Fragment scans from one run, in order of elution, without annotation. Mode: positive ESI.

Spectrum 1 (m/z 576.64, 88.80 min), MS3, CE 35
239.3758 (100); 238.7514 (98); 161.0393 (93); 502.5742 (82); 312.2481 (78); 180.2988 (71); 240.2244 (56); 320.2023 (50); 201.4092 (45); 188.8262 (36)

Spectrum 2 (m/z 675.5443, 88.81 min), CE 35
657.6203 (100); 656.9984 (18); 598.2929 (3); 598.9208 (2)

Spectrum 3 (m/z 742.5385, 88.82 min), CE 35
603.5645 (100); 602.7640 (34); 601.5685 (7)

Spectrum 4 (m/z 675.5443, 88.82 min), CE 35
657.4750 (100); 658.4587 (75); 535.5069 (20); 540.2018 (16); 598.3462 (10); 508.3206 (10); 591.4413 (6); 299.2658 (4); 571.3643 (4); 659.2429 (3)

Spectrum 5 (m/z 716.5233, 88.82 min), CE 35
575.5070 (100)

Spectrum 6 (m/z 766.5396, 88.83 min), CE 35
625.5692 (100); 722.4681 (2)

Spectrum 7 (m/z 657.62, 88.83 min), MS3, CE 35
598.3400 (100); 474.3433 (27); 639.5222 (26); 181.1753 (9); 264.4339 (7); 384.4457 (6)

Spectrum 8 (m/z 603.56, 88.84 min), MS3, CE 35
265.2412 (100); 320.4402 (39); 321.4114 (24); 529.6472 (21); 267.3880 (17); 339.3788 (16); 247.3487 (16); 263.3639 (10); 266.4464 (9); 303.6302 (9)

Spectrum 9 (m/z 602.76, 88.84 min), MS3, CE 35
265.4430 (100); 320.3846 (71); 264.3237 (70); 266.3191 (65); 338.5527 (63); 316.5036 (49); 512.1623 (35); 174.1543 (30); 247.2239 (28); 177.2460 (26)

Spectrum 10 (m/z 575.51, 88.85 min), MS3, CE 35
501.6064 (100); 263.2492 (87); 319.3209 (78); 238.9187 (60); 245.2675 (41); 165.0584 (22); 311.3701 (17); 483.3761 (17); 237.2880 (15); 265.2631 (14)

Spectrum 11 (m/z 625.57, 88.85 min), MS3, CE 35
341.4030 (100); 395.3250 (5); 313.4745 (3); 242.8186 (2)

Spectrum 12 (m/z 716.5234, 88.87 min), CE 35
575.6132 (100)

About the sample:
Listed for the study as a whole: food metagenome, blank sample
Acquired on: LTQ-FT (Thermo Fisher Scientific)
This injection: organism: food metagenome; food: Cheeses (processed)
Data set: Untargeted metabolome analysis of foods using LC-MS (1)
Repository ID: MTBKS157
